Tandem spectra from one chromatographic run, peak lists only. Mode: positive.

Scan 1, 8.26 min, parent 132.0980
strong (>30%): 118.028 118.963 132.102
medium (5-30%): 86.094

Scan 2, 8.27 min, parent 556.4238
strong (>30%): 137.130 234.185 308.224 334.277
medium (5-30%): 142.088 151.098 307.261 335.275 338.238 553.875

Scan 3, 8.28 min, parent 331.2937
strong (>30%): 77.027 96.996 97.018 132.102 148.085 168.122 180.913 217.198 221.227 262.877

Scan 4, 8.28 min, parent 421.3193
strong (>30%): 163.076 223.098 256.931 278.957 346.781 355.985 403.189 412.015
medium (5-30%): 243.050 395.370

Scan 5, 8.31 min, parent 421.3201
strong (>30%): 121.100 154.078 226.955 239.929 245.842 395.927 396.767 419.271 419.367
medium (5-30%): 382.763

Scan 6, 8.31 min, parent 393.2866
strong (>30%): 149.021 168.038
medium (5-30%): 113.130 149.836 150.063 167.032 346.776 374.726 391.186 391.234

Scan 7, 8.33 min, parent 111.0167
strong (>30%): 99.511 108.515
medium (5-30%): 109.510

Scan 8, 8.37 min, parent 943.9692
strong (>30%): 117.090 208.885 208.912 212.987 345.194 402.241 617.136 715.765 895.555 896.968

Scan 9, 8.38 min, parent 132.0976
strong (>30%): 86.095 90.505 108.515 132.100
medium (5-30%): 91.960 99.512 100.506

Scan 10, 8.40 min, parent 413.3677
strong (>30%): 149.135 161.129 217.163 222.910 247.240 273.222 283.330 395.361 396.365 410.248

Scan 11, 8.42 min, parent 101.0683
strong (>30%): 101.069
weak (<5%): 100.612 100.835

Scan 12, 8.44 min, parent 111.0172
strong (>30%): 100.070

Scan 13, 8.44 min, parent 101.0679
strong (>30%): 101.068 101.092
medium (5-30%): 100.082 101.029

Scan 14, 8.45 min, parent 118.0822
strong (>30%): 118.085
weak (<5%): 108.740

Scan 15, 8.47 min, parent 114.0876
strong (>30%): 113.036 114.072 114.092
medium (5-30%): 113.069

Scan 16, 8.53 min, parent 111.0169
strong (>30%): 106.014

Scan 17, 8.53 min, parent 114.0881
strong (>30%): 114.090
medium (5-30%): 114.057 114.118

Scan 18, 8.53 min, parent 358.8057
strong (>30%): 190.900 199.050 320.854
medium (5-30%): 184.889 208.915 236.110 247.088 294.696 314.195 341.125

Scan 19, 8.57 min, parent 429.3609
strong (>30%): 163.115 191.075 222.976 225.151 248.211 278.846 342.773 357.187
medium (5-30%): 275.157 411.359

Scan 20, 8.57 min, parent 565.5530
strong (>30%): 282.274 283.281 309.326 310.308
medium (5-30%): 299.310 300.300 311.311 327.334 337.312 563.390

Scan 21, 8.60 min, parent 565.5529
strong (>30%): 282.279 299.304 310.311 311.315
medium (5-30%): 198.112 281.294 283.279 300.299 309.326 327.332

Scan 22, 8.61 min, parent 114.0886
strong (>30%): 114.088
medium (5-30%): 114.063

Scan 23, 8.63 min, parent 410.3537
strong (>30%): 410.359
medium (5-30%): 99.116 130.052 131.053 221.129 240.947 257.040 285.146 298.878 324.962

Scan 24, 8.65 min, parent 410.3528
strong (>30%): 130.049
medium (5-30%): 91.050 154.839 183.211 198.229 232.883 235.895 297.824 312.805 362.120

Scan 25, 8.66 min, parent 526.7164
strong (>30%): 99.045 184.885 190.904 191.899
medium (5-30%): 192.903 200.854 208.915 268.977 312.936 524.362

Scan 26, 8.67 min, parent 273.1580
strong (>30%): 87.041 238.157 254.218 254.919 269.945 271.185
medium (5-30%): 118.998 221.180 231.132

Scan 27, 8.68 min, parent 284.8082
strong (>30%): 122.082 200.116 240.926 243.882 279.904
medium (5-30%): 198.101 203.150 218.926 251.908 280.898

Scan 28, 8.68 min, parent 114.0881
strong (>30%): 114.090
medium (5-30%): 113.031 114.052

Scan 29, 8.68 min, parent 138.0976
strong (>30%): 138.101
medium (5-30%): 98.056

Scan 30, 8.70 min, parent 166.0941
strong (>30%): 166.098
medium (5-30%): 148.088
weak (<5%): 94.915

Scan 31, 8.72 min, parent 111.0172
strong (>30%): 88.002 100.955 106.012

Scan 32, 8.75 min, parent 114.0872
strong (>30%): 114.091
medium (5-30%): 114.112
weak (<5%): 114.203

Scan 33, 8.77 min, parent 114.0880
strong (>30%): 114.091
medium (5-30%): 102.007

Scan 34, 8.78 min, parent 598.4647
strong (>30%): 149.130 161.134 289.242 332.260 334.278 340.219 350.265 350.291 362.858 402.766

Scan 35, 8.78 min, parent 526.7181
strong (>30%): 190.897
medium (5-30%): 107.961 162.906 165.106 208.905 279.039 346.143 357.703 447.708 459.108

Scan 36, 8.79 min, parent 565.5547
strong (>30%): 281.292 282.277 299.305 310.310 311.311
medium (5-30%): 281.258 283.288 284.323 309.325 327.333

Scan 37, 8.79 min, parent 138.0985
strong (>30%): 138.102
medium (5-30%): 137.080 137.110 138.079

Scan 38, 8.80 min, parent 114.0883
strong (>30%): 99.005 114.091

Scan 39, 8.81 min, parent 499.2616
strong (>30%): 154.925 284.791 293.777 315.869 336.809 346.170 459.043 472.716 497.284 497.371

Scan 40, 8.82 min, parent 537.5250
strong (>30%): 282.279
medium (5-30%): 283.277 284.291 299.304 416.966 421.229 454.937 458.363 477.286 534.736

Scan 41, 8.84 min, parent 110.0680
strong (>30%): 110.070
medium (5-30%): 92.949 94.943

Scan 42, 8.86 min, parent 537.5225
strong (>30%): 282.278
medium (5-30%): 281.295 283.283 299.303

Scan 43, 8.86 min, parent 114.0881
strong (>30%): 114.091
medium (5-30%): 96.078

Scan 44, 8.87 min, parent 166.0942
strong (>30%): 124.084 124.107 137.086

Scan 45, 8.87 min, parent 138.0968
strong (>30%): 137.109 138.104
medium (5-30%): 137.070

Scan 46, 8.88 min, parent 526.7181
strong (>30%): 164.010 190.902 191.900 208.913 217.088 315.231 323.787 393.122
medium (5-30%): 360.807 487.192

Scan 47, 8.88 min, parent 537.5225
strong (>30%): 282.279
medium (5-30%): 281.296 283.282 299.307 300.311
weak (<5%): 284.283 310.310 535.446

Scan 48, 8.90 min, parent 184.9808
strong (>30%): 106.063 132.969 161.970 163.960 168.919 179.976

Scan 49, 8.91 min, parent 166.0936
strong (>30%): 124.085 166.094
medium (5-30%): 138.096
weak (<5%): 125.081

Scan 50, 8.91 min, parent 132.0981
strong (>30%): 100.011 111.021 115.963 117.965

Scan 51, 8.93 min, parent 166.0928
strong (>30%): 109.074 120.081 124.087 125.090 150.027

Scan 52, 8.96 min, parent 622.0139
strong (>30%): 245.940 289.944 308.220 327.967 393.970 402.343 420.323 455.995 477.974 540.007

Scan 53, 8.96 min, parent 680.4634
strong (>30%): 439.205 495.266 551.330 663.451 664.453
medium (5-30%): 383.146 496.267 552.344 607.386 608.387

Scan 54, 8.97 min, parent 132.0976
strong (>30%): 86.095 99.515 99.560 100.504 108.517 132.101
medium (5-30%): 99.939 118.523
weak (<5%): 100.559 112.595

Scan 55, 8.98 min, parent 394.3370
strong (>30%): 97.098 108.037 124.085 159.111 209.091 294.156 322.248 323.262 336.280 391.885

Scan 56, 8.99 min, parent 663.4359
strong (>30%): 439.203 440.200 495.262 496.261 551.328
medium (5-30%): 251.044 252.048 327.084 383.141 607.387

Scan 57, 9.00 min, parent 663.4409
strong (>30%): 327.076 383.143 439.198 495.262 551.321
medium (5-30%): 307.120 440.198 496.277 607.398 608.398

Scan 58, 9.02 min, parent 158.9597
strong (>30%): 158.116 158.152

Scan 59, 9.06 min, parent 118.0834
strong (>30%): 118.086
medium (5-30%): 117.957

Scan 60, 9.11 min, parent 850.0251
strong (>30%): 807.999
medium (5-30%): 178.901 377.956 563.971 630.057 655.978 681.583 808.864 822.960 847.057

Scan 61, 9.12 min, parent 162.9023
strong (>30%): 82.061

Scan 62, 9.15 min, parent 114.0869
strong (>30%): 114.091
medium (5-30%): 114.067

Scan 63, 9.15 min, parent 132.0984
strong (>30%): 86.097 116.969 117.956 132.100
medium (5-30%): 100.013 111.019
weak (<5%): 86.869

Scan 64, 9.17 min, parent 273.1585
strong (>30%): 107.965 186.095 221.022 229.109 232.138

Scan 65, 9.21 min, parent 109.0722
strong (>30%): 109.075
medium (5-30%): 99.508

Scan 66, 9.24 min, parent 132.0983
strong (>30%): 86.095 132.102
medium (5-30%): 112.014 114.088 115.962

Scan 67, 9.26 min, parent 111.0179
strong (>30%): 100.012

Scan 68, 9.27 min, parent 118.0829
strong (>30%): 115.960

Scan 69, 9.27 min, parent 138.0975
strong (>30%): 137.085 137.107 138.099

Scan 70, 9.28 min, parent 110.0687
strong (>30%): 110.070
medium (5-30%): 93.044 101.010

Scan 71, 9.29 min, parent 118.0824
strong (>30%): 118.087

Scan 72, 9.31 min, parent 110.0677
strong (>30%): 100.014

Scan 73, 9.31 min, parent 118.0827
strong (>30%): 118.085
medium (5-30%): 109.517

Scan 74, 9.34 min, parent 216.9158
strong (>30%): 82.943 90.973 98.960

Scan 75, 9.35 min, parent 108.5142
strong (>30%): 108.053

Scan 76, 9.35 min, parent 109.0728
strong (>30%): 109.073
medium (5-30%): 100.508

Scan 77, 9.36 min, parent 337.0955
strong (>30%): 107.963 190.907 249.175 316.967 321.268 331.877

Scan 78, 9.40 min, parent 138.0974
strong (>30%): 111.057

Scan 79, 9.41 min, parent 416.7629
strong (>30%): 80.947
medium (5-30%): 82.941 106.062 150.089 190.895 259.059 326.977 353.185 391.962 415.225

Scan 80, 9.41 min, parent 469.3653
strong (>30%): 158.960 191.026 231.160 287.173 293.941 295.081 299.114 350.234 452.002 467.265

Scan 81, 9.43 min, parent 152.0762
strong (>30%): 93.040 112.075
medium (5-30%): 125.078

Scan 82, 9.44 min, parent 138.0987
strong (>30%): 137.074 138.099
medium (5-30%): 137.099 138.270
weak (<5%): 138.298

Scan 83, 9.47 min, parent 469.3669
strong (>30%): 158.967 173.041 190.906 216.916 256.905 279.933 284.819 287.182 303.074 432.950

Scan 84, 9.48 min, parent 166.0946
strong (>30%): 124.090 124.116 125.078
medium (5-30%): 148.034

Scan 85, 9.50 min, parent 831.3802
strong (>30%): 663.479 664.483
medium (5-30%): 498.372 665.487 829.351
weak (<5%): 122.083 497.391 589.812 663.367 828.089

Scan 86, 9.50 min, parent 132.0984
strong (>30%): 86.095 132.102
medium (5-30%): 111.017
weak (<5%): 81.869 99.976

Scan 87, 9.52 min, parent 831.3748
strong (>30%): 663.477 664.482
medium (5-30%): 497.380 665.497
weak (<5%): 190.098 498.386 545.811 664.548 703.040 808.938

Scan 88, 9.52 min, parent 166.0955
strong (>30%): 124.084 125.083 131.941

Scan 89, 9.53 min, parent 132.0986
strong (>30%): 86.095 87.091 100.014 132.100
medium (5-30%): 88.000 112.014

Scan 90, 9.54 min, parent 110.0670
strong (>30%): 109.077 110.067

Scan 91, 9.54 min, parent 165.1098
strong (>30%): 124.091

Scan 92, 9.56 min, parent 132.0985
strong (>30%): 86.096 98.959 100.011 115.962 120.024 132.097
medium (5-30%): 111.020 126.963

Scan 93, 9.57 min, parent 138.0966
strong (>30%): 122.095

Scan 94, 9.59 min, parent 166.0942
strong (>30%): 124.086
medium (5-30%): 82.943 98.917 125.084 149.084
weak (<5%): 131.074

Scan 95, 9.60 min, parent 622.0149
strong (>30%): 101.096 175.133 190.908 227.919 271.102 285.951 408.987 485.358 540.010 618.151

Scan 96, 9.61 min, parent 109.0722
strong (>30%): 109.075

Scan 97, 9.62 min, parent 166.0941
strong (>30%): 166.096
medium (5-30%): 80.947 124.085 139.124

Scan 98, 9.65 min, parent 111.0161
strong (>30%): 106.010

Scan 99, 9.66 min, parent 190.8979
strong (>30%): 133.931 175.087
medium (5-30%): 122.961 164.111

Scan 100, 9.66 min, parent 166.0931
strong (>30%): 124.086 166.097
medium (5-30%): 125.079 126.074 140.082 149.085

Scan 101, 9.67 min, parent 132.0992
strong (>30%): 86.097 109.013 116.968 132.101

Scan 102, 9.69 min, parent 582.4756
strong (>30%): 140.073 164.916 175.149 226.176 334.272 335.274 364.287 375.147 524.287 566.495

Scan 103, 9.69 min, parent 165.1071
strong (>30%): 124.077 125.079 165.111
medium (5-30%): 144.980

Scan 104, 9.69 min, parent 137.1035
strong (>30%): 96.085 108.065 135.062 137.106

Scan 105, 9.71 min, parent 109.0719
strong (>30%): 109.075
medium (5-30%): 108.050 109.094

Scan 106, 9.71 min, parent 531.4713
strong (>30%): 142.935 158.960 267.182 296.311 343.112 363.110 377.173 511.281 529.026 529.286

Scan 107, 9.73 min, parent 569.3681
strong (>30%): 164.917
medium (5-30%): 164.956 200.894 202.901 233.063 251.069 253.967 298.887 370.996 404.954

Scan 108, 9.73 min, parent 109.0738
strong (>30%): 109.076
medium (5-30%): 98.509

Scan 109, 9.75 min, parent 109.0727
strong (>30%): 109.074
medium (5-30%): 109.116

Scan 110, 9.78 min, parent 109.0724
strong (>30%): 109.074
weak (<5%): 77.647 93.401

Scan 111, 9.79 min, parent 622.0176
strong (>30%): 144.060 167.998 183.067 255.958 286.155 290.001 374.960 449.213 466.873 540.012

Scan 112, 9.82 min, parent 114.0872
strong (>30%): 97.105

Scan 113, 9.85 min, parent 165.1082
strong (>30%): 124.086 125.083

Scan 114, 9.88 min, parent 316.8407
strong (>30%): 80.947 315.175
medium (5-30%): 146.914 148.932 158.963 182.895 248.972 276.906

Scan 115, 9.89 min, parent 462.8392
strong (>30%): 158.963 226.951
medium (5-30%): 90.974 204.059 286.985 294.960 375.160 396.913 414.252 416.918

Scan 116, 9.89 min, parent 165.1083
strong (>30%): 124.083
medium (5-30%): 148.080

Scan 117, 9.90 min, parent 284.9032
strong (>30%): 90.975 215.781 216.918 228.174 244.124
medium (5-30%): 218.912

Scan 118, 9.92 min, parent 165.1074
strong (>30%): 165.111
medium (5-30%): 83.056 124.087 125.081 148.084 149.081

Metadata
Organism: Homo sapiens
MS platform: maXis
Preparation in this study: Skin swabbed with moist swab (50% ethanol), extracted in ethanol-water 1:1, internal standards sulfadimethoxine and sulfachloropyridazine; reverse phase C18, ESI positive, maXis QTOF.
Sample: method: C18 reverse phase, ESI positive, maXis; material: facial skin swab; clinical group: healthy; extract: ethanol-water 1:1
Study: Shiseido skin samples
